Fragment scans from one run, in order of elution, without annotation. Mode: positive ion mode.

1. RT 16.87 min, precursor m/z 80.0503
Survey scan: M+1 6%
picco 53.0395 int. 2
picco 80.0503 int. 100

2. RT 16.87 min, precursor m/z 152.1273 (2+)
picco 58.0660 int. 27
picco 59.0500 int. 3
picco 59.0694 int. 6
picco 59.0738 int. 21
picco 60.0708 int. 1
picco 60.0772 int. 5
picco 60.0816 int. 3
picco 74.0609 int. 2
picco 84.0815 int. 3
picco 85.0847 int. 1
picco 114.1281 int. 2
picco 115.1315 int. 2
picco 129.1247 int. 6
picco 152.1273 int. 100

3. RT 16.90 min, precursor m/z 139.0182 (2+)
picco 56.9657 int. 100
picco 73.2747 int. 22
picco 76.3564 int. 24
picco 77.9480 int. 23
picco 79.7679 int. 25
picco 79.7766 int. 25
picco 79.7864 int. 26
picco 83.3529 int. 23
picco 87.2064 int. 24
picco 91.2803 int. 22
picco 95.6595 int. 21
picco 95.6719 int. 21
picco 96.2335 int. 25
picco 107.8858 int. 23

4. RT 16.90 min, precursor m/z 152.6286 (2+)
picco 58.0660 int. 28
picco 59.0694 int. 8
picco 59.0738 int. 20
picco 60.0771 int. 6
picco 60.0816 int. 2
picco 74.0610 int. 1
picco 79.9614 int. 1
picco 84.0815 int. 3
picco 85.0847 int. 1
picco 114.1282 int. 3
picco 115.1312 int. 1
picco 128.6234 int. 1
picco 129.6259 int. 4
picco 152.6285 int. 100

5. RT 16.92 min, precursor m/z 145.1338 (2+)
picco 60.0454 int. 4
picco 69.0707 int. 12
picco 72.0453 int. 11
picco 76.4915 int. 4
picco 77.9402 int. 4
picco 79.7195 int. 4
picco 79.7965 int. 4
picco 83.3605 int. 4
picco 86.0971 int. 100
picco 87.2105 int. 5
picco 87.2333 int. 4
picco 121.9665 int. 11
picco 128.1073 int. 78
picco 145.1334 int. 76

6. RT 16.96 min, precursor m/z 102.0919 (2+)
picco 56.0504 int. 15
picco 84.0815 int. 100
picco 102.0919 int. 77

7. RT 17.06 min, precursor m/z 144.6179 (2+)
picco 58.0660 int. 20
picco 59.0738 int. 10
picco 60.0817 int. 3
picco 62.9299 int. 3
picco 73.9024 int. 1
picco 77.0748 int. 1
picco 80.4665 int. 1
picco 84.0816 int. 4
picco 86.0972 int. 1
picco 87.9390 int. 1
picco 107.8843 int. 1
picco 121.6153 int. 36
picco 121.9665 int. 6
picco 144.6179 int. 100

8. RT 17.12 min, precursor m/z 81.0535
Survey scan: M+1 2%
picco 54.0428 int. 2
picco 81.0535 int. 100

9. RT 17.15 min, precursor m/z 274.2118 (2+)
picco 55.0551 int. 5
picco 72.0816 int. 44
picco 77.0788 int. 1
picco 77.1509 int. 1
picco 83.0500 int. 4
picco 84.0811 int. 1
picco 101.0603 int. 10
picco 111.0446 int. 9
picco 121.7961 int. 1
picco 186.1127 int. 36
picco 203.1391 int. 15
picco 257.1862 int. 37
picco 257.2167 int. 1
picco 274.2127 int. 100

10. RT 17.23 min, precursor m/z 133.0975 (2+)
picco 70.0659 int. 100
picco 73.9354 int. 3
picco 77.1153 int. 3
picco 80.5048 int. 3
picco 80.5105 int. 2
picco 87.9899 int. 2
picco 87.9959 int. 2
picco 106.4788 int. 2
picco 115.0874 int. 6
picco 116.0710 int. 42
picco 133.0975 int. 3

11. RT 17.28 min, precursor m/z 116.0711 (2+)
picco 70.0660 int. 100
picco 116.0709 int. 28

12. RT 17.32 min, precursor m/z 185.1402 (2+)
picco 72.0816 int. 100
picco 73.2484 int. 2
picco 76.3687 int. 2
picco 79.7243 int. 3
picco 91.2683 int. 2
picco 97.0767 int. 8
picco 114.0665 int. 17
picco 168.1133 int. 68
picco 185.1400 int. 52

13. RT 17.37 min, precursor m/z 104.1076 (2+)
picco 54.1269 int. 3
picco 69.0707 int. 100
picco 76.2682 int. 3
picco 76.4768 int. 4
picco 77.9426 int. 5
picco 79.7357 int. 3
picco 83.3467 int. 3
picco 86.0607 int. 5
picco 86.0972 int. 13
picco 87.0812 int. 18
picco 87.1005 int. 35
picco 96.2250 int. 3
picco 104.1076 int. 28
picco 121.7845 int. 3

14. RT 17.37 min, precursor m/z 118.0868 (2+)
picco 55.0551 int. 19
picco 70.4353 int. 3
picco 70.6995 int. 3
picco 72.0816 int. 100
picco 76.6342 int. 3
picco 77.7798 int. 3
picco 79.9104 int. 4
picco 79.9160 int. 3
picco 79.9355 int. 4
picco 82.0657 int. 19
picco 83.5048 int. 4
picco 87.3638 int. 3
picco 100.0761 int. 5
picco 118.0867 int. 58

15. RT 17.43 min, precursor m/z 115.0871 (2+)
picco 70.0660 int. 100
picco 97.0766 int. 6
picco 115.0871 int. 25

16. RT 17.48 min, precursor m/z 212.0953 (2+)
picco 58.0661 int. 4
picco 59.0502 int. 1
picco 70.0660 int. 1
picco 72.0816 int. 4
picco 88.0767 int. 1
picco 90.0920 int. 3
picco 123.0113 int. 3
picco 168.0690 int. 1
picco 212.0953 int. 100

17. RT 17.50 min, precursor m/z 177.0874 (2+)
picco 70.0660 int. 100
picco 96.2240 int. 2
picco 114.0554 int. 2
picco 115.0870 int. 21
picco 116.0710 int. 83
picco 133.0976 int. 9
picco 149.0239 int. 6
picco 160.0969 int. 2
picco 177.0876 int. 7

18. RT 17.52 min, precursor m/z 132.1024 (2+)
picco 54.1249 int. 3
picco 55.0520 int. 3
picco 58.9341 int. 4
picco 73.6917 int. 3
picco 73.9546 int. 3
picco 77.9407 int. 3
picco 86.0971 int. 100
picco 86.3606 int. 4
picco 100.0181 int. 3
picco 107.8767 int. 4
picco 121.7828 int. 3
picco 132.1026 int. 3
picco 154.7519 int. 3

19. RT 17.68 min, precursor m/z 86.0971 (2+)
picco 69.0707 int. 6
picco 70.6925 int. 1
picco 86.0971 int. 100

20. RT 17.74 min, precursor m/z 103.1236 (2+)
picco 69.0707 int. 9
picco 86.0971 int. 100

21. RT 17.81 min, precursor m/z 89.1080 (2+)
picco 72.0451 int. 5
picco 72.0816 int. 100

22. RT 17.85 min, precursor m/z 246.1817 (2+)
picco 72.0816 int. 74
picco 73.7020 int. 2
picco 76.8302 int. 2
picco 80.2489 int. 2
picco 84.0452 int. 7
picco 87.7087 int. 2
picco 101.0239 int. 3
picco 112.0403 int. 3
picco 138.5638 int. 2
picco 140.0707 int. 2
picco 158.0813 int. 37
picco 175.1077 int. 23
picco 229.1549 int. 50
picco 246.1816 int. 100

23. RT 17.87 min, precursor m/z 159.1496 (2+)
picco 69.0708 int. 9
picco 73.6920 int. 9
picco 76.7994 int. 7
picco 76.8450 int. 9
picco 76.8579 int. 8
picco 80.2182 int. 8
picco 80.2370 int. 9
picco 80.2631 int. 7
picco 83.8444 int. 8
picco 86.0971 int. 100
picco 87.7243 int. 8
picco 107.8767 int. 8
picco 142.1227 int. 55
picco 159.1489 int. 85

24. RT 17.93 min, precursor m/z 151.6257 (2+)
picco 58.0660 int. 28
picco 59.0500 int. 1
picco 59.0738 int. 23
picco 60.0817 int. 3
picco 72.0816 int. 1
picco 74.0608 int. 2
picco 84.0815 int. 4
picco 114.1281 int. 4
picco 128.6232 int. 6
picco 151.6257 int. 100
picco 199.1802 int. 1

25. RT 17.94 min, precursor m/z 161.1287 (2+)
picco 70.0660 int. 100
picco 84.0815 int. 10
picco 126.0912 int. 3
picco 130.0865 int. 91
picco 143.1184 int. 3
picco 144.1021 int. 14
picco 161.1287 int. 13

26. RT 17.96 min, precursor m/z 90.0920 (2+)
picco 55.0551 int. 100
picco 62.5154 int. 4
picco 70.3153 int. 4
picco 70.3849 int. 4
picco 70.6947 int. 5
picco 72.0817 int. 47
picco 73.0656 int. 67
picco 73.2658 int. 4
picco 73.2920 int. 4
picco 73.2971 int. 4
picco 73.3437 int. 4
picco 79.8340 int. 5
picco 83.3560 int. 4
picco 90.0920 int. 38

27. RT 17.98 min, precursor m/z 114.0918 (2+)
picco 68.0503 int. 7
picco 69.0707 int. 7
picco 70.7561 int. 1
picco 72.0813 int. 1
picco 76.8586 int. 1
picco 76.8822 int. 1
picco 79.0550 int. 9
picco 80.1958 int. 1
picco 80.2354 int. 1
picco 80.2601 int. 1
picco 96.0812 int. 5
picco 96.2214 int. 1
picco 107.8730 int. 1
picco 114.0917 int. 100

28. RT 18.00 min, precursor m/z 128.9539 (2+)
picco 61.9746 int. 3
picco 62.9825 int. 17
picco 76.1963 int. 3
picco 76.3398 int. 3
picco 77.9395 int. 3
picco 79.4942 int. 3
picco 79.6227 int. 3
picco 83.1650 int. 3
picco 83.2000 int. 3
picco 86.3618 int. 3
picco 86.9870 int. 3
picco 107.8755 int. 4
picco 128.9537 int. 100
picco 145.6615 int. 3

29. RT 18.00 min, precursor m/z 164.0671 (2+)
picco 76.6240 int. 3
picco 77.9491 int. 3
picco 79.7851 int. 3
picco 79.8470 int. 3
picco 79.8632 int. 3
picco 79.9235 int. 3
picco 82.0145 int. 21
picco 87.2577 int. 3
picco 96.2338 int. 3
picco 100.0249 int. 100
picco 107.8855 int. 3
picco 118.0353 int. 33
picco 123.0407 int. 14
picco 132.0973 int. 3

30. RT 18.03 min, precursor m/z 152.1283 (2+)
picco 58.0660 int. 11
picco 59.0500 int. 100
picco 59.0738 int. 11
picco 73.0656 int. 15
picco 76.5387 int. 2
picco 79.9433 int. 2
picco 84.0817 int. 2
picco 89.0603 int. 7
picco 117.0913 int. 12
picco 129.1249 int. 2
picco 134.0612 int. 7
picco 135.1014 int. 11
picco 152.1274 int. 42
picco 159.0687 int. 2

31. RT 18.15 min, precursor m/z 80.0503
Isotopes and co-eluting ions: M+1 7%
picco 53.0395 int. 2
picco 80.0502 int. 100

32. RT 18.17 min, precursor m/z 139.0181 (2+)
picco 56.9656 int. 100
picco 57.5723 int. 16
picco 58.9327 int. 22
picco 62.4038 int. 15
picco 67.8602 int. 21
picco 70.6912 int. 17
picco 70.7571 int. 15
picco 73.7407 int. 17
picco 77.9389 int. 21
picco 86.3605 int. 20
picco 96.2192 int. 22
picco 119.2208 int. 17
picco 154.6304 int. 18
picco 154.6467 int. 21

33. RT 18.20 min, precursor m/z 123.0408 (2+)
picco 77.9450 int. 9
picco 79.1970 int. 8
picco 79.2174 int. 10
picco 79.2226 int. 12
picco 80.0504 int. 11
picco 82.0147 int. 26
picco 82.7805 int. 12
picco 86.5834 int. 9
picco 90.6611 int. 11
picco 95.0337 int. 9
picco 100.0249 int. 100
picco 107.8852 int. 10
picco 116.0975 int. 8
picco 118.0355 int. 36

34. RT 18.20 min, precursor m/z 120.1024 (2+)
picco 64.4139 int. 6
picco 73.0659 int. 7
picco 74.0607 int. 16
picco 76.1639 int. 6
picco 77.9422 int. 6
picco 79.4740 int. 6
picco 79.5996 int. 6
picco 79.6045 int. 7
picco 83.1575 int. 6
picco 84.0814 int. 18
picco 85.0654 int. 100
picco 102.0919 int. 9
picco 120.1024 int. 44
picco 121.7817 int. 9

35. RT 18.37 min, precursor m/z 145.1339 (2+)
picco 69.0705 int. 9
picco 72.0453 int. 12
picco 73.3109 int. 8
picco 73.4188 int. 7
picco 73.4463 int. 8
picco 76.5211 int. 10
picco 79.8532 int. 10
picco 86.0971 int. 100
picco 87.2730 int. 9
picco 87.3446 int. 7
picco 95.9416 int. 7
picco 121.9668 int. 14
picco 128.1071 int. 73
picco 145.1335 int. 79

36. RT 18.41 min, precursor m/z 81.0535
picco 54.0428 int. 2
picco 81.0535 int. 100

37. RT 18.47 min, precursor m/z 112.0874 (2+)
picco 68.0504 int. 6
picco 83.0608 int. 7
picco 95.0610 int. 100
picco 112.0873 int. 33

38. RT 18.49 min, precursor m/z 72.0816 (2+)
picco 55.0552 int. 2
picco 65.0358 int. 1
picco 67.7483 int. 1
picco 70.5209 int. 1
picco 70.5419 int. 1
picco 72.0816 int. 100
picco 76.6497 int. 1
picco 77.9388 int. 1
picco 80.0183 int. 1
picco 80.0656 int. 1

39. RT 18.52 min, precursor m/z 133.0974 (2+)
picco 58.9305 int. 3
picco 70.0660 int. 100
picco 73.5677 int. 2
picco 73.7119 int. 2
picco 73.7171 int. 3
picco 76.7291 int. 2
picco 80.0986 int. 2
picco 80.1164 int. 2
picco 80.1230 int. 2
picco 80.2682 int. 2
picco 115.0872 int. 6
picco 116.0710 int. 44
picco 154.6631 int. 2

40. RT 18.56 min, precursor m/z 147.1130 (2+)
picco 58.9290 int. 5
picco 70.0660 int. 100
picco 72.6772 int. 5
picco 75.8045 int. 5
picco 79.0099 int. 6
picco 79.1376 int. 6
picco 86.0970 int. 53
picco 86.3545 int. 6
picco 86.4997 int. 5
picco 86.6077 int. 5
picco 90.5722 int. 5
picco 94.9331 int. 6
picco 107.8704 int. 7
picco 130.0864 int. 49

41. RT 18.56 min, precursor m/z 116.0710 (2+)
picco 70.0660 int. 100
picco 73.1490 int. 2
picco 116.0710 int. 28

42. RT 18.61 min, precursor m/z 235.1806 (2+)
picco 58.0660 int. 5
picco 86.0971 int. 100
picco 235.1807 int. 55

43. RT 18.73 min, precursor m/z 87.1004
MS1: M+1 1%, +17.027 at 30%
picco 58.9339 int. 1
picco 70.0739 int. 5
picco 80.0477 int. 1
picco 80.0949 int. 1
picco 80.1004 int. 1
picco 87.1004 int. 100

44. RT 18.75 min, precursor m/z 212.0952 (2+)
picco 58.0660 int. 5
picco 59.0501 int. 1
picco 70.0659 int. 1
picco 72.0816 int. 4
picco 88.0764 int. 1
picco 90.0919 int. 3
picco 123.0114 int. 4
picco 168.0688 int. 1
picco 212.0953 int. 100

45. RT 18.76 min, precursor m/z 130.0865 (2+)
picco 70.0659 int. 100
picco 84.0815 int. 6
picco 130.0864 int. 45

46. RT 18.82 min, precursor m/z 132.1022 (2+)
picco 58.9347 int. 5
picco 69.0706 int. 6
picco 70.6186 int. 4
picco 73.6641 int. 5
picco 76.7526 int. 4
picco 80.1262 int. 5
picco 80.1472 int. 5
picco 80.1530 int. 4
picco 80.2083 int. 5
picco 86.0971 int. 100
picco 86.3606 int. 5
picco 121.7855 int. 5
picco 132.1024 int. 8
picco 138.5571 int. 5

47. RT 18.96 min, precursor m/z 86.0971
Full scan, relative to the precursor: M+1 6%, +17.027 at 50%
picco 69.0707 int. 5
picco 86.0972 int. 100

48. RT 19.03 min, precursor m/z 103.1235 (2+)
picco 69.0707 int. 8
picco 86.0972 int. 100

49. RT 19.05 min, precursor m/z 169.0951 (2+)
picco 73.6540 int. 4
picco 73.8180 int. 4
picco 76.9498 int. 4
picco 77.9399 int. 4
picco 80.1230 int. 4
picco 83.8674 int. 3
picco 91.7138 int. 3
picco 116.9010 int. 3
picco 121.7839 int. 4
picco 124.2213 int. 4
picco 134.0599 int. 21
picco 138.4349 int. 4
picco 152.0705 int. 61
picco 169.0951 int. 100

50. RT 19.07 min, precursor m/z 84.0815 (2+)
picco 55.0552 int. 1
picco 56.0503 int. 16
picco 67.0551 int. 2
picco 67.8093 int. 1
picco 70.6197 int. 1
picco 70.7292 int. 1
picco 73.5544 int. 1
picco 73.5782 int. 1
picco 76.7459 int. 1
picco 76.8415 int. 1
picco 80.1308 int. 1
picco 84.0815 int. 100
picco 86.3597 int. 1
picco 96.2237 int. 1

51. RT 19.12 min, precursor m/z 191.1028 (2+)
picco 56.0504 int. 5
picco 73.7810 int. 2
picco 84.0814 int. 100
picco 129.1024 int. 4
picco 130.0864 int. 73
picco 147.1129 int. 26
picco 191.1025 int. 11

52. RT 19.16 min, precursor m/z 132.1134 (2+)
picco 55.0552 int. 16
picco 70.6975 int. 6
picco 72.0816 int. 45
picco 73.7207 int. 5
picco 76.8664 int. 5
picco 76.9770 int. 5
picco 77.9446 int. 5
picco 84.0815 int. 20
picco 86.0971 int. 80
picco 86.3664 int. 5
picco 98.0606 int. 65
picco 107.8786 int. 5
picco 115.0869 int. 100
picco 154.9760 int. 5

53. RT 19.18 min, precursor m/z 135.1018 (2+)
picco 58.9380 int. 17
picco 59.0502 int. 57
picco 70.7002 int. 22
picco 70.8489 int. 19
picco 73.0656 int. 100
picco 73.8028 int. 17
picco 80.2820 int. 17
picco 80.2988 int. 19
picco 80.3644 int. 17
picco 80.3975 int. 17
picco 80.5543 int. 18
picco 84.0108 int. 17
picco 86.3692 int. 16
picco 107.8887 int. 20

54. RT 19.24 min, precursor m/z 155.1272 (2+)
picco 60.0575 int. 5
picco 72.0718 int. 3
picco 90.0952 int. 100
picco 137.1036 int. 55
picco 155.1272 int. 11

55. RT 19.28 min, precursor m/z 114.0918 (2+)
picco 68.0503 int. 3
picco 69.0708 int. 5
picco 70.5603 int. 1
picco 73.5305 int. 1
picco 73.5568 int. 1
picco 76.5491 int. 1
picco 76.6925 int. 1
picco 79.0550 int. 7
picco 80.0680 int. 1
picco 87.5103 int. 1
picco 96.0814 int. 6
picco 97.0655 int. 1
picco 107.8787 int. 1
picco 114.0917 int. 100

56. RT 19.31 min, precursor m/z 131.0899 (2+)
picco 57.0538 int. 2
picco 84.0814 int. 24
picco 85.0847 int. 100
picco 131.0901 int. 49

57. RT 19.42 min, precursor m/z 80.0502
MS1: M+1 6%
picco 53.0395 int. 2
picco 80.0502 int. 100

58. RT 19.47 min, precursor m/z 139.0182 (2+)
picco 56.9657 int. 100
picco 70.6923 int. 22
picco 75.7429 int. 19
picco 75.7982 int. 23
picco 75.8084 int. 22
picco 77.9349 int. 20
picco 79.0313 int. 19
picco 79.0540 int. 21
picco 79.0929 int. 20
picco 79.1437 int. 24
picco 82.6987 int. 19
picco 86.4700 int. 20
picco 94.8562 int. 21
picco 121.7761 int. 20

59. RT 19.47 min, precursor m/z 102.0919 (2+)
picco 54.1275 int. 4
picco 57.0344 int. 3
picco 57.0708 int. 16
picco 67.0551 int. 37
picco 73.1125 int. 4
picco 76.2072 int. 4
picco 76.2833 int. 4
picco 77.9442 int. 3
picco 84.0814 int. 20
picco 85.0655 int. 100
picco 87.0153 int. 4
picco 100.0051 int. 3
picco 102.0917 int. 47
picco 107.8790 int. 4

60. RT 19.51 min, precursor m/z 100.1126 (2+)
picco 55.0551 int. 51
picco 56.0505 int. 21
picco 76.1217 int. 4
picco 76.2714 int. 4
picco 79.4935 int. 4
picco 79.5145 int. 5
picco 79.6009 int. 4
picco 79.6257 int. 4
picco 79.6510 int. 5
picco 82.0657 int. 17
picco 83.0863 int. 100
picco 83.2009 int. 4
picco 87.0291 int. 5
picco 100.1125 int. 35

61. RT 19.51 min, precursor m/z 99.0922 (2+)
picco 55.0551 int. 26
picco 56.0504 int. 7
picco 73.1823 int. 2
picco 73.2140 int. 3
picco 73.2183 int. 2
picco 73.2749 int. 2
picco 73.4487 int. 2
picco 76.3622 int. 3
picco 77.9524 int. 3
picco 79.7180 int. 2
picco 79.7960 int. 2
picco 82.0294 int. 2
picco 82.0659 int. 61
picco 99.0922 int. 100

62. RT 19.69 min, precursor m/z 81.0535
picco 54.0429 int. 1
picco 81.0535 int. 100

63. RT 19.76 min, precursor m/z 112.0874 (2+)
picco 68.0504 int. 7
picco 83.0610 int. 7
picco 95.0610 int. 100
picco 112.0874 int. 33

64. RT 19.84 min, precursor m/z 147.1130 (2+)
picco 56.0506 int. 3
picco 70.0661 int. 3
picco 84.0815 int. 100
picco 86.0970 int. 6
picco 130.0865 int. 47
picco 147.1126 int. 6

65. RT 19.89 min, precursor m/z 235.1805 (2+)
picco 58.0661 int. 6
picco 86.0971 int. 100
picco 235.1808 int. 48

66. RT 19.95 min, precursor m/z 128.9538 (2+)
picco 58.9356 int. 4
picco 62.9825 int. 18
picco 70.5556 int. 4
picco 73.5223 int. 3
picco 76.6845 int. 4
picco 77.9429 int. 3
picco 80.0301 int. 4
picco 80.0554 int. 4
picco 80.0761 int. 3
picco 83.0691 int. 5
picco 84.0815 int. 5
picco 87.4946 int. 4
picco 96.0215 int. 3
picco 128.9537 int. 100

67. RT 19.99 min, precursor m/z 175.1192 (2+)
picco 60.0565 int. 30
picco 70.0659 int. 72
picco 70.7250 int. 2
picco 72.0814 int. 3
picco 73.5880 int. 2
picco 79.9737 int. 2
picco 80.1182 int. 2
picco 80.1300 int. 2
picco 91.8276 int. 2
picco 116.0708 int. 26
picco 130.0977 int. 11
picco 157.1084 int. 2
picco 158.0924 int. 12
picco 175.1191 int. 100

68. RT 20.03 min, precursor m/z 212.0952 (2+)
picco 58.0660 int. 6
picco 59.0500 int. 1
picco 72.0816 int. 5
picco 88.0763 int. 2
picco 90.0920 int. 3
picco 123.0113 int. 4
picco 168.0694 int. 1
picco 212.0953 int. 100

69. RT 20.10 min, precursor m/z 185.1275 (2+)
picco 58.9362 int. 1
picco 64.0509 int. 28
picco 73.5760 int. 1
picco 75.0764 int. 62
picco 76.7431 int. 1
picco 77.0920 int. 2
picco 80.1980 int. 1
picco 96.1755 int. 2
picco 122.0848 int. 21
picco 138.1054 int. 8
picco 154.6752 int. 1
picco 167.1039 int. 11
picco 167.1176 int. 2
picco 185.1274 int. 100

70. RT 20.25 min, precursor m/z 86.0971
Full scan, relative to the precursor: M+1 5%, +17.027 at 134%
picco 69.0707 int. 6
picco 86.0971 int. 100

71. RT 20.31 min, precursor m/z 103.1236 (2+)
picco 69.0707 int. 8
picco 86.0972 int. 100

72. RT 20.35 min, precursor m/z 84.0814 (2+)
picco 55.0552 int. 2
picco 56.0504 int. 14
picco 58.9402 int. 1
picco 67.0551 int. 2
picco 70.4828 int. 1
picco 73.4413 int. 1
picco 73.5045 int. 1
picco 73.5193 int. 1
picco 73.5239 int. 1
picco 76.6699 int. 1
picco 80.0217 int. 1
picco 80.0562 int. 1
picco 84.0815 int. 100
picco 87.4743 int. 1

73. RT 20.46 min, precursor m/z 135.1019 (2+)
picco 59.0500 int. 64
picco 73.0655 int. 100
picco 76.5389 int. 23
picco 76.5660 int. 26
picco 79.7257 int. 22
picco 79.9030 int. 25
picco 79.9077 int. 23
picco 79.9320 int. 32
picco 83.4990 int. 29
picco 87.3373 int. 22
picco 89.0606 int. 26
picco 91.2632 int. 26
picco 100.3748 int. 25
picco 121.7901 int. 26

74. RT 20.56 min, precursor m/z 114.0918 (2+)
picco 68.0502 int. 4
picco 69.0707 int. 5
picco 70.5086 int. 1
picco 73.4754 int. 1
picco 76.6335 int. 1
picco 79.0550 int. 6
picco 83.5933 int. 1
picco 91.5463 int. 1
picco 96.0814 int. 4
picco 96.1277 int. 1
picco 96.2263 int. 1
picco 97.0653 int. 1
picco 107.8770 int. 1
picco 114.0917 int. 100

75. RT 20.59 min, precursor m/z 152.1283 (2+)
picco 59.0500 int. 100
picco 70.6915 int. 3
picco 73.0656 int. 22
picco 73.6307 int. 3
picco 73.6642 int. 3
picco 73.6683 int. 3
picco 76.6750 int. 3
picco 80.1887 int. 3
picco 87.6490 int. 3
picco 89.0605 int. 8
picco 117.0917 int. 13
picco 134.0601 int. 3
picco 135.1017 int. 15
picco 138.5571 int. 3

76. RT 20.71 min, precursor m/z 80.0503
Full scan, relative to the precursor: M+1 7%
picco 53.0395 int. 2
picco 80.0502 int. 100

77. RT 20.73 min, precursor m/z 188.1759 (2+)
picco 58.0660 int. 2
picco 72.0452 int. 2
picco 72.0816 int. 100
picco 100.0763 int. 65
picco 117.1027 int. 19
picco 171.1493 int. 53
picco 188.1759 int. 70

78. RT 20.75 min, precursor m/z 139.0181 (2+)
picco 56.9658 int. 100
picco 64.4153 int. 20
picco 73.4734 int. 21
picco 73.5779 int. 19
picco 73.5823 int. 21
picco 76.6623 int. 22
picco 76.7473 int. 21
picco 80.0186 int. 18
picco 80.0299 int. 23
picco 80.0348 int. 19
picco 80.1153 int. 24
picco 80.1204 int. 34
picco 80.1421 int. 20
picco 96.1093 int. 20

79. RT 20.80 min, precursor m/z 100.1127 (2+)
picco 55.0552 int. 55
picco 56.0505 int. 7
picco 82.0660 int. 3
picco 83.0863 int. 100
picco 100.1127 int. 30

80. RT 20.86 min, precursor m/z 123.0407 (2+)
picco 73.4724 int. 8
picco 73.5027 int. 9
picco 73.5210 int. 7
picco 76.6298 int. 8
picco 76.7947 int. 8
picco 77.9454 int. 10
picco 80.0503 int. 12
picco 80.1182 int. 9
picco 82.0145 int. 23
picco 83.6910 int. 8
picco 87.5735 int. 8
picco 100.0250 int. 100
picco 107.8830 int. 9
picco 118.0353 int. 33

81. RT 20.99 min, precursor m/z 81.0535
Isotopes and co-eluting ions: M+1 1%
picco 54.0429 int. 1
picco 81.0535 int. 100

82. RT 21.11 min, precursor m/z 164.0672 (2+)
picco 70.4497 int. 2
picco 70.4963 int. 2
picco 73.4627 int. 2
picco 73.5096 int. 3
picco 79.9778 int. 2
picco 82.0146 int. 21
picco 83.6633 int. 2
picco 87.4190 int. 2
picco 100.0250 int. 100
picco 107.8851 int. 2
picco 118.0352 int. 36
picco 123.0408 int. 10
picco 132.4475 int. 2
picco 141.0512 int. 4

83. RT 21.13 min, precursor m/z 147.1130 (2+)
picco 54.1295 int. 7
picco 73.5008 int. 6
picco 73.6138 int. 7
picco 76.7715 int. 8
picco 76.7843 int. 8
picco 80.0299 int. 6
picco 80.1292 int. 7
picco 80.1589 int. 8
picco 83.7927 int. 7
picco 84.0816 int. 77
picco 86.0971 int. 100
picco 87.5015 int. 7
picco 130.0865 int. 26
picco 147.1130 int. 8

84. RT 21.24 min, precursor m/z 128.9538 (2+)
picco 58.9379 int. 3
picco 62.9825 int. 17
picco 70.6995 int. 2
picco 73.3816 int. 2
picco 73.5132 int. 2
picco 76.6524 int. 2
picco 76.7043 int. 2
picco 77.9467 int. 3
picco 79.9970 int. 3
picco 80.0527 int. 2
picco 80.1518 int. 2
picco 87.5243 int. 2
picco 107.8805 int. 3
picco 128.9537 int. 100

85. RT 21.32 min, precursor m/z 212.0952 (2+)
picco 58.0660 int. 5
picco 59.0500 int. 1
picco 72.0816 int. 4
picco 88.0763 int. 2
picco 90.0919 int. 3
picco 123.0113 int. 3
picco 168.0693 int. 1
picco 212.0953 int. 100

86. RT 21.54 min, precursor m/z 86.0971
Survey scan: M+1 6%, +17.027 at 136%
picco 69.0707 int. 6
picco 86.0972 int. 100

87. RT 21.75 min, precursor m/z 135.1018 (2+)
picco 59.0500 int. 65
picco 70.5314 int. 24
picco 73.0655 int. 100
picco 73.5139 int. 23
picco 76.6737 int. 25
picco 76.7021 int. 27
picco 76.7489 int. 24
picco 80.0424 int. 24
picco 80.0724 int. 27
picco 80.1225 int. 22
picco 83.6380 int. 21
picco 87.5217 int. 22
picco 87.5579 int. 22
picco 154.5796 int. 20

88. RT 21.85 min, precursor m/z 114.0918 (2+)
picco 54.1237 int. 1
picco 68.0503 int. 1
picco 69.0708 int. 6
picco 72.0816 int. 1
picco 73.4604 int. 1
picco 73.4881 int. 1
picco 76.6479 int. 1
picco 79.0550 int. 7
picco 79.9842 int. 1
picco 80.0161 int. 1
picco 86.3596 int. 1
picco 96.0818 int. 6
picco 114.0918 int. 100
picco 121.7797 int. 1

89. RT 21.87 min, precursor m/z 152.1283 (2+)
picco 59.0500 int. 100
picco 70.5808 int. 2
picco 73.0655 int. 16
picco 73.5993 int. 3
picco 76.6472 int. 2
picco 76.7669 int. 3
picco 80.1439 int. 2
picco 86.3579 int. 2
picco 89.0604 int. 7
picco 117.0917 int. 14
picco 134.0607 int. 2
picco 135.1017 int. 14
picco 154.5586 int. 2
picco 159.0583 int. 2

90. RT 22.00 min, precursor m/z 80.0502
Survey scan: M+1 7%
picco 53.0395 int. 2
picco 80.0502 int. 100

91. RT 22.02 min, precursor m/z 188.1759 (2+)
picco 72.0451 int. 3
picco 72.0815 int. 100
picco 100.0762 int. 61
picco 117.1025 int. 17
picco 171.1493 int. 48
picco 188.1758 int. 62

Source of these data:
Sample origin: Homo sapiens
Acquired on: Thermo Q Exactive HF hybrid Orbitrap
Study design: Global polar stool metabolomics in children at high risk of peanut allergy, comparing those who developed peanut allergy with those who stayed tolerant. Stool was sampled in infancy and again in mid-childhood from the same children.
Sample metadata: material: feces; clinical group: not peanut allergic (tolerant); allergic infant: Tolerant 8 yrs; chromatography: HILIC; SeQuant ZIC-pHILIC (150 x 2.1 mm,5um)
Data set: Stool global metabolite levels in peanut allergy (Part 2)
Repository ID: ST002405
